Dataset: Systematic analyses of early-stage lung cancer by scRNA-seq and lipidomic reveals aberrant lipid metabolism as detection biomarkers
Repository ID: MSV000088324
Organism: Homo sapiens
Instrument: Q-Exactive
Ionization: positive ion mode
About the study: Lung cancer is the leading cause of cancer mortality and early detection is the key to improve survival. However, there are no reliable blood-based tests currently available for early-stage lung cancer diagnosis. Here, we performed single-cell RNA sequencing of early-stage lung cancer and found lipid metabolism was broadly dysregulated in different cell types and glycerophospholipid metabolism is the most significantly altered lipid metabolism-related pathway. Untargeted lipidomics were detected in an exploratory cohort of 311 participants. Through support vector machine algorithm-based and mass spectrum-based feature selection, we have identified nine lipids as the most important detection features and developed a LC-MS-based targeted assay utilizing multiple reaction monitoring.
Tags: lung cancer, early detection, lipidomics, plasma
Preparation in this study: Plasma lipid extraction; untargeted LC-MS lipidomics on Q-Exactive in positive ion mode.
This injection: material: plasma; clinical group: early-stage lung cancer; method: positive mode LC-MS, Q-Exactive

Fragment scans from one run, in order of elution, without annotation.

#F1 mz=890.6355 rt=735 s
> 833.591 52
> 832.588 132
> 185.077 35
> 184.074 1000
> 125.000 102
> 86.097 183

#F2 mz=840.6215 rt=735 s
> 783.574 43
> 782.571 127
> 198.089 54
> 185.077 35
> 184.074 1000
> 125.000 84
> 86.097 176
> 60.082 36

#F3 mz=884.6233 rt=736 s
> 827.577 69
> 826.574 175
> 184.074 1000
> 125.000 91
> 86.097 156

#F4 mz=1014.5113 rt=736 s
> 1014.519 132
> 185.078 46
> 184.074 1000
> 125.000 145
> 86.097 223

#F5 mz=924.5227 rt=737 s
> 924.526 110
> 185.077 64
> 184.074 1000
> 125.000 125
> 86.097 197

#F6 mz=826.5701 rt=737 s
> 826.575 119
> 184.074 1000
> 125.000 95
> 86.097 170
> 60.082 35

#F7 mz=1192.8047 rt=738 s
> 260.173 103
> 259.170 1000
> 203.107 206
> 188.084 58

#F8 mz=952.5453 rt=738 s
> 952.538 91
> 185.077 87
> 184.074 1000
> 125.000 127
> 86.097 212

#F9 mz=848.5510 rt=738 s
> 848.557 219
> 789.481 65
> 629.518 126
> 184.074 1000
> 146.982 133
> 125.000 111
> 86.097 290

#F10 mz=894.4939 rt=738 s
> 894.490 115
> 185.077 81
> 184.074 1000
> 125.000 125
> 86.097 203

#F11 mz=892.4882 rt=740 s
> 892.495 85
> 185.077 62
> 184.074 1000
> 125.000 110
> 86.097 213

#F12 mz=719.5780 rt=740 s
> 719.570 136
> 185.077 31
> 184.074 1000
> 125.000 85
> 86.097 176

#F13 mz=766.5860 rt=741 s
> 185.077 31
> 184.074 1000
> 125.000 100
> 86.097 175
> 60.082 31

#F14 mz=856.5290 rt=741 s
> 784.586 46
> 185.077 57
> 184.074 1000
> 125.000 100
> 86.097 172
> 60.082 36

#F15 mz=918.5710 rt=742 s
> 918.580 93
> 185.077 44
> 184.074 1000
> 125.000 107
> 86.097 197

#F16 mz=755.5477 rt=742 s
> 737.538 83
> 184.074 1000
> 125.000 112
> 104.108 45
> 86.097 205
> 60.082 42

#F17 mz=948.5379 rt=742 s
> 948.535 99
> 912.567 33
> 185.077 40
> 184.074 1000
> 125.000 121
> 86.097 209

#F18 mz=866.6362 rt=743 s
> 809.591 58
> 808.586 164
> 185.077 38
> 184.074 1000
> 125.000 95
> 86.097 163
> 60.082 32

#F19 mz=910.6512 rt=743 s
> 853.594 68
> 852.589 161
> 185.077 33
> 184.074 1000
> 125.000 72
> 86.097 177

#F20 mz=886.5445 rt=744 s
> 886.550 46
> 828.579 58
> 185.078 71
> 184.074 1000
> 125.000 103
> 104.108 49
> 86.097 180

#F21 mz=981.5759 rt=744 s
> 924.526 136
> 923.533 75
> 922.527 75
> 185.078 39
> 184.074 1000
> 125.000 109
> 86.097 188

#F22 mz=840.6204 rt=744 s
> 783.578 47
> 782.571 184
> 185.077 35
> 184.074 1000
> 125.000 94
> 86.097 164

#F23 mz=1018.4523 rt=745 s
> 1018.464 126
> 185.077 56
> 184.074 1000
> 125.000 134
> 91.932 31
> 86.097 199

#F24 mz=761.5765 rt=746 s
> 761.580 52
> 186.078 147
> 185.077 277
> 184.074 1000
> 125.000 126
> 87.100 51
> 86.097 219
> 60.082 48

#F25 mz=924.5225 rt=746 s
> 924.526 138
> 185.077 56
> 184.074 1000
> 125.000 119
> 86.097 197

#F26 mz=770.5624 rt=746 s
> 185.077 60
> 184.074 1000
> 125.000 103
> 86.097 173
> 60.082 35

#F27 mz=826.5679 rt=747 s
> 826.574 109
> 185.077 31
> 184.074 1000
> 125.000 103
> 86.097 188
> 60.082 40

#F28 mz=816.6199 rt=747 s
> 759.576 68
> 758.571 198
> 185.077 30
> 184.074 1000
> 125.000 81
> 86.097 145

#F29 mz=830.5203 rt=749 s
> 830.524 84
> 185.077 35
> 184.074 1000
> 125.000 102
> 86.097 192
> 60.082 33

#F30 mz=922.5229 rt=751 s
> 922.527 142
> 185.077 31
> 184.074 1000
> 125.000 119
> 86.097 198

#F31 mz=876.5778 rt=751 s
> 876.584 48
> 185.077 35
> 184.074 1000
> 125.000 100
> 86.097 172

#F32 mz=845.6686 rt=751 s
> 786.595 67
> 758.572 53
> 186.078 51
> 185.077 113
> 184.074 1000
> 125.000 93
> 86.097 186
> 60.082 36

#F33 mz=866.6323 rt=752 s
> 809.591 41
> 808.587 115
> 185.077 42
> 184.074 1000
> 125.000 87
> 86.097 157

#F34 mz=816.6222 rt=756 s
> 759.575 45
> 758.571 161
> 184.074 1000
> 125.000 83
> 86.097 147
> 60.082 35

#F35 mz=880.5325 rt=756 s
> 880.532 54
> 185.077 50
> 184.074 1000
> 125.000 120
> 86.097 183

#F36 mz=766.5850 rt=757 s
> 766.576 84
> 625.521 72
> 184.074 1000
> 125.000 100
> 86.097 186
> 60.082 33

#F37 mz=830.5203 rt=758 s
> 830.523 94
> 184.074 1000
> 125.000 105
> 86.097 184
> 60.082 34

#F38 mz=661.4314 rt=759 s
> 661.439 1000
> 606.381 143
> 605.376 384
> 550.318 159
> 549.315 665
> 494.253 147
> 493.251 674
> 438.192 85
> 437.189 488
> 382.130 23
> 381.126 387
> 361.157 25
> 325.064 101
> 147.118 22
> 136.062 212
> 91.933 59
> 57.071 252

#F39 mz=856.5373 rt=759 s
> 856.537 43
> 185.077 59
> 184.074 1000
> 125.000 111
> 86.097 186
> 60.082 39

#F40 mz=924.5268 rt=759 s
> 924.527 137
> 185.078 61
> 184.074 1000
> 125.000 123
> 86.097 200
